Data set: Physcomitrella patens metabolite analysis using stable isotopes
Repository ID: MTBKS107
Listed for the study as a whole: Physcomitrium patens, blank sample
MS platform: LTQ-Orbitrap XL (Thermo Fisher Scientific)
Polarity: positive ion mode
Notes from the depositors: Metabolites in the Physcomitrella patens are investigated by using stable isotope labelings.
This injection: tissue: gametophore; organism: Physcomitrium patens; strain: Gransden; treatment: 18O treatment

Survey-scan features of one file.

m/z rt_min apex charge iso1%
328.103 12.38 2.3e4 - -
550.234 12.46 1.6e5 - -
578.266 12.46 9.4e4 - -
321.027 12.46 9.4e4 - -
181.530 12.46 6.9e4 - -
398.202 12.46 6.1e4 - -
367.032 12.46 4.8e4 - -
448.182 12.46 4.6e4 - -
361.046 12.46 3.6e4 - -
320.019 12.46 3.5e4 - -
289.089 12.46 2.9e4 - -
337.071 12.46 2.9e4 - -
357.003 12.46 2.3e4 - -
666.283 12.50 2.3e4 - -
247.129 12.53 3.3e4 - -
316.149 12.53 2.0e4 - -
241.155 12.61 9.3e4 - -
306.148 12.61 4.1e4 - -
262.172 12.65 2.4e4 - -
373.263 12.73 1.2e5 1 18
402.161 12.73 9.0e4 - -
165.055 12.73 6.1e4 - -
375.268 12.73 4.2e4 1 19
213.980 12.73 3.6e4 - -
385.134 12.73 3.0e4 - -
430.192 12.73 2.9e4 1 17
136.076 12.73 2.5e4 - -
309.112 12.73 2.2e4 - -
187.135 12.77 9.7e4 2 22
188.137 12.77 2.9e4 - -
382.134 12.85 1.5e5 1 15
391.284 12.85 1.2e5 - -
268.104 12.85 5.8e4 - -
370.153 12.89 1.1e5 1 15
294.118 12.89 9.0e4 1 12
339.176 12.89 3.7e4 1 18
356.155 12.89 3.7e4 - -
328.124 12.89 3.3e4 - -
196.140 12.89 2.4e4 - -
261.145 12.98 8.8e4 1 10
311.281 12.98 8.7e4 1 22
311.134 13.02 1.1e5 1 10
356.192 13.02 1.1e5 1 14
149.081 13.02 7.5e4 - -
156.144 13.02 3.2e4 2 16
395.203 13.02 2.6e4 - -
131.070 13.02 2.6e4 - -
216.087 13.02 2.5e4 - -
188.092 13.02 2.5e4 - -
350.145 13.02 2.0e4 - -
274.176 13.05 1.4e5 - -
510.193 13.05 7.6e4 1 22
297.265 13.05 5.7e4 1 20
237.087 13.05 4.2e4 - -
322.096 13.05 3.2e4 - -
239.091 13.05 2.8e4 - -
418.080 13.05 2.6e4 1 20
149.136 13.05 2.6e4 - -
420.085 13.05 2.3e4 - -
324.100 13.05 2.0e4 - -
138.091 13.09 9.6e4 - -
121.065 13.09 5.3e4 - -
344.098 13.09 4.5e4 - -
428.122 13.13 9.5e4 1 16
480.183 13.13 5.1e4 1 23
284.099 13.13 4.6e4 - -
458.133 13.13 4.4e4 1 20
385.134 13.17 9.3e4 1 14
430.192 13.17 8.8e4 1 14
328.160 13.17 8.3e4 1 16
367.123 13.17 3.9e4 - -
439.054 13.17 2.6e4 - -
367.117 13.22 1.4e5 1 10
375.267 13.22 7.7e4 1 18
188.137 13.22 5.2e4 2 21
368.137 13.22 4.5e4 1 15
116.053 13.22 2.2e4 - -
258.145 13.26 5.8e4 1 13
392.288 13.30 3.2e4 - -
353.138 13.30 3.2e4 1 13
311.281 13.34 1.6e5 1 15
298.113 13.34 1.0e5 1 10
156.144 13.34 5.4e4 - -
326.145 13.34 5.3e4 1 12
312.165 13.43 1.3e5 1 14
171.149 13.43 1.2e5 - -
297.265 13.43 7.7e4 1 18
267.108 13.43 6.3e4 1 7
149.136 13.43 4.1e4 - -
141.959 13.47 1.4e5 - -
189.123 13.47 2.4e4 - -
190.107 13.47 2.0e4 - -
250.051 13.51 1.0e5 - -
204.027 13.51 5.4e4 - -
172.956 13.51 4.1e4 - -
302.069 13.55 8.1e4 1 14
199.975 13.55 6.8e4 - -
494.198 13.55 6.3e4 1 21
279.004 13.55 3.7e4 - -
230.985 13.55 2.9e4 - -
233.980 13.55 2.4e4 - -
237.087 13.55 2.2e4 - -
232.027 13.55 2.0e4 - -
233.150 13.59 8.4e4 1 9
196.154 13.59 6.0e4 1 9
362.156 13.59 3.9e4 1 19
181.073 13.63 3.1e4 - -
151.096 13.63 2.9e4 - -
361.139 13.63 2.0e4 1 21
223.096 13.68 1.4e5 1 14
203.082 13.68 7.8e4 1 9
172.659 13.68 4.6e4 - -
268.061 13.68 4.2e4 1 8
351.122 13.71 8.2e4 1 17
328.160 13.71 5.4e4 1 12
233.983 13.71 2.3e4 - -
420.096 13.71 2.2e4 - -
352.138 13.76 1.5e5 1 13
296.134 13.76 1.3e5 1 25
350.133 13.76 1.1e5 1 15
261.097 13.76 9.8e4 1 14
376.160 13.76 7.1e4 1 12
324.165 13.76 3.4e4 - -
333.027 13.76 3.3e4 - -
117.055 13.76 2.8e4 - -
380.169 13.76 2.7e4 - -
374.053 13.76 2.3e4 - -
323.117 13.80 2.7e4 - -
433.193 13.84 4.6e4 - -
297.118 13.88 4.2e4 - -
285.083 13.88 2.7e4 - -
342.176 13.88 2.6e4 - -
135.065 13.88 2.1e4 - -
141.959 13.92 1.3e5 - -
472.149 13.92 6.9e4 1 19
343.253 13.92 3.4e4 1 19
312.202 13.92 2.3e4 - -
186.076 13.97 4.2e4 - -
231.134 13.97 3.5e4 - -
307.169 13.97 2.3e4 - -
188.141 14.01 1.2e5 - -
217.155 14.01 3.0e4 - -
253.082 14.05 5.5e4 - -
442.138 14.05 3.5e4 - -
772.299 14.16 4.9e4 1 29
727.283 14.16 3.4e4 2 65
386.653 14.16 2.2e4 - -
286.140 14.20 3.0e4 - -
331.198 14.20 2.0e4 - -
119.070 14.23 1.6e5 - -
188.538 14.23 1.1e5 2 17
655.392 14.23 7.0e4 - -
335.042 14.23 6.8e4 - -
101.060 14.23 4.7e4 - -
376.069 14.23 4.6e4 - -
375.061 14.23 4.4e4 - -
334.035 14.23 3.8e4 - -
615.159 14.23 3.6e4 - -
381.048 14.23 3.5e4 - -
303.105 14.23 3.3e4 - -
371.019 14.23 3.2e4 - -
234.097 14.23 3.1e4 - -
305.081 14.23 2.5e4 - -
351.087 14.23 2.2e4 - -
354.212 14.23 2.2e4 - -
328.199 14.23 2.1e4 - -
189.143 14.27 4.7e4 2 28
365.128 14.27 3.1e4 - -
371.316 14.34 3.4e4 - -
385.172 14.34 2.1e4 1 17
321.112 14.38 1.3e5 - -
370.153 14.38 2.3e4 - -
262.172 14.38 2.0e4 - -
323.127 14.41 3.8e4 - -
311.134 14.45 8.2e4 - -
149.081 14.45 5.4e4 - -
356.192 14.45 4.8e4 - -
203.543 14.45 3.0e4 - -
170.652 14.45 2.4e4 - -
635.423 14.48 2.6e4 - -
527.245 14.51 3.1e4 - -
252.054 14.51 3.1e4 - -
325.308 14.54 4.3e4 1 16
163.148 14.54 4.1e4 2 13
163.147 14.54 3.4e4 2 16
168.025 14.54 2.0e4 - -
101.060 14.56 1.4e5 - -
578.266 14.56 1.3e5 1 23
335.042 14.56 1.0e5 1 15
605.412 14.56 8.9e4 1 29
561.239 14.56 8.6e4 1 23
188.538 14.56 7.3e4 2 14
163.650 14.56 6.6e4 1 16
381.048 14.56 5.0e4 - -
615.159 14.56 5.0e4 1 18
606.297 14.56 4.6e4 1 32
303.210 14.56 4.1e4 2 31
375.061 14.56 4.0e4 1 39
334.034 14.56 3.3e4 - -
371.019 14.56 3.2e4 - -
163.158 14.56 3.2e4 - -
351.087 14.56 2.7e4 - -
303.105 14.56 2.7e4 - -
325.269 14.56 2.6e4 1 15
163.142 14.56 2.6e4 2 21
312.129 14.59 9.8e4 1 15
625.743 14.59 8.8e4 2 51
322.113 14.59 7.5e4 1 15
325.285 14.59 4.8e4 - -
324.118 14.59 3.8e4 - -
619.392 14.59 3.3e4 1 27
340.160 14.59 3.2e4 - -
368.155 14.59 2.8e4 - -
325.282 14.59 2.8e4 1 17
350.145 14.59 2.5e4 - -
325.325 14.59 2.4e4 - -
325.289 14.62 1.6e5 - -
325.302 14.62 1.3e5 1 10
144.048 14.62 1.0e5 - -
361.139 14.62 3.4e4 - -
298.144 14.62 2.5e4 - -
266.223 14.65 1.6e5 1 16
210.160 14.65 1.4e5 1 12
361.273 14.65 6.6e4 1 16
238.228 14.65 5.4e4 1 19
181.073 14.65 5.2e4 2 21
370.134 14.65 5.1e4 - -
163.157 14.65 3.2e4 - -
469.327 14.65 2.9e4 - -
479.187 14.65 2.7e4 - -
372.165 14.65 2.7e4 - -
163.161 14.65 2.6e4 - -
224.176 14.65 2.6e4 - -
163.656 14.65 2.4e4 - -
163.134 14.65 2.4e4 - -
326.306 14.65 2.4e4 - -
388.292 14.68 1.2e5 1 17
496.346 14.68 8.4e4 1 24
325.305 14.68 8.1e4 1 16
325.273 14.68 2.3e4 - -
325.318 14.68 2.2e4 - -
266.213 14.68 2.0e4 1 23
113.964 14.70 3.0e4 - -
400.145 14.73 3.5e4 1 19
141.959 14.77 1.1e5 - -
389.156 14.77 3.0e4 - -
179.138 14.80 1.6e5 - -
312.155 14.84 1.1e5 - -
314.160 14.84 6.2e4 - -
279.101 14.84 3.8e4 - -
286.074 14.84 2.9e4 - -
288.079 14.84 2.8e4 - -
158.003 14.88 9.8e4 - -
300.054 14.88 7.7e4 - -
345.265 14.88 4.5e4 1 25
302.058 14.88 4.1e4 - -
304.062 14.88 2.4e4 - -
173.136 14.88 2.3e4 2 24
362.145 14.88 2.1e4 - -
456.154 14.92 1.6e5 1 16
154.119 14.92 2.2e4 - -
353.108 14.96 1.6e5 1 12
398.166 14.96 1.6e5 1 14
141.959 14.96 1.1e5 - -
407.027 14.96 6.6e4 - -
335.097 14.96 6.6e4 1 17
231.170 14.96 5.0e4 - -
231.050 14.96 2.4e4 - -
163.133 15.00 4.0e4 1 11
401.017 15.08 2.9e4 - -
437.064 15.08 2.2e4 - -
195.149 15.12 1.2e5 2 22
218.549 15.12 1.1e5 2 16
436.090 15.12 6.3e4 - -
399.197 15.12 6.1e4 - -
435.082 15.12 5.7e4 - -
404.153 15.12 3.5e4 - -
472.067 15.12 3.2e4 - -
120.081 15.16 1.0e5 - -
596.266 15.16 6.9e4 - -
492.183 15.16 5.0e4 - -
349.197 15.16 2.7e4 - -
441.187 15.19 9.6e4 1 16
547.250 15.19 7.8e4 1 24
188.141 15.19 6.0e4 2 25
375.276 15.22 7.5e4 1 19
266.011 15.22 3.7e4 - -
149.060 15.22 2.9e4 - -
167.083 15.22 2.3e4 - -
243.183 15.22 2.1e4 - -
485.359 15.22 2.1e4 - -
195.123 15.25 6.7e4 1 7
240.181 15.25 6.0e4 1 10
166.089 15.25 5.4e4 - -
281.107 15.25 5.2e4 - -
204.127 15.28 1.4e5 2 19
683.387 15.28 1.3e5 1 32
407.248 15.28 1.1e5 1 23
277.092 15.28 1.0e5 1 12
231.050 15.28 1.0e5 1 9
196.151 15.28 7.4e4 2 25
390.048 15.28 5.8e4 1 8
205.129 15.28 5.1e4 2 25
189.149 15.28 4.9e4 - -
384.115 15.28 4.7e4 - -
409.252 15.28 4.2e4 1 28
195.528 15.28 3.7e4 - -
127.039 15.28 3.5e4 - -
349.022 15.28 3.3e4 - -
172.128 15.28 2.9e4 2 30
389.041 15.28 2.8e4 - -
260.139 15.28 2.4e4 - -
452.287 15.28 2.2e4 - -
416.374 15.28 2.1e4 - -
330.218 15.28 2.0e4 - -
365.066 15.28 2.0e4 - -
237.087 15.31 3.7e4 - -
410.100 15.34 7.6e4 1 17
310.150 15.34 4.1e4 - -
286.074 15.34 3.4e4 - -
338.181 15.34 2.7e4 - -
312.154 15.34 2.4e4 - -
171.149 15.38 1.3e5 - -
408.096 15.38 1.2e5 - -
158.003 15.38 1.1e5 - -
163.133 15.38 7.8e4 1 7
327.190 15.38 6.1e4 - -
325.186 15.38 4.9e4 - -
165.137 15.38 4.7e4 - -
344.217 15.38 4.4e4 - -
372.248 15.38 4.2e4 - -
370.244 15.38 3.9e4 - -
342.212 15.38 3.2e4 - -
436.342 15.42 6.3e4 - -
348.129 15.42 5.3e4 - -
298.150 15.42 4.0e4 - -
350.133 15.42 3.3e4 - -
375.092 15.46 9.4e4 1 14
957.368 15.50 5.9e4 1 34
479.187 15.50 3.9e4 - -
397.134 15.53 9.2e4 - -
361.113 15.53 2.9e4 - -
379.124 15.53 2.8e4 - -
402.308 15.55 1.1e5 - -
510.361 15.55 1.1e5 1 24
340.197 15.55 6.0e4 - -
133.086 15.55 5.9e4 - -
115.075 15.55 5.0e4 - -
317.225 15.55 4.1e4 - -
633.443 15.55 3.0e4 - -
295.139 15.55 2.3e4 - -
195.546 15.55 2.2e4 - -
170.147 15.58 1.2e5 2 12
339.280 15.58 9.0e4 - -
245.186 15.58 3.5e4 - -
170.202 15.58 3.4e4 - -
170.125 15.58 3.1e4 - -
339.405 15.58 3.0e4 2 44
339.432 15.58 2.7e4 - -
170.649 15.58 2.3e4 - -
339.246 15.58 2.2e4 - -
170.145 15.60 9.9e4 2 15
170.172 15.60 9.6e4 2 19
339.272 15.60 8.1e4 1 21
339.346 15.60 7.5e4 1 19
339.339 15.60 6.9e4 1 27
188.636 15.60 3.9e4 - -
188.631 15.60 3.8e4 - -
188.624 15.60 3.7e4 - -
188.621 15.60 3.5e4 - -
188.643 15.60 3.5e4 - -
188.616 15.60 3.5e4 - -
578.291 15.60 3.0e4 - -
578.144 15.60 2.4e4 - -
340.302 15.63 5.8e4 - -
578.051 15.63 4.5e4 - -
188.638 15.63 4.0e4 - -
197.965 15.63 4.0e4 - -
188.618 15.63 3.9e4 - -
188.629 15.63 3.9e4 - -
188.641 15.63 3.9e4 - -
188.622 15.63 3.8e4 - -
406.135 15.63 3.4e4 - -
578.009 15.63 3.2e4 - -
578.130 15.63 3.1e4 - -
578.105 15.63 3.1e4 - -
188.603 15.63 2.6e4 - -
182.154 15.63 2.3e4 - -
472.604 15.63 2.0e4 - -
340.322 15.65 1.4e5 - -
266.223 15.65 1.4e5 1 20
375.289 15.65 7.8e4 - -
154.123 15.65 7.0e4 - -
418.080 15.65 7.0e4 - -
420.085 15.65 5.1e4 - -
188.626 15.65 4.4e4 - -
188.634 15.65 4.3e4 - -
197.962 15.65 4.2e4 - -
140.623 15.65 3.4e4 - -
221.092 15.65 3.3e4 - -
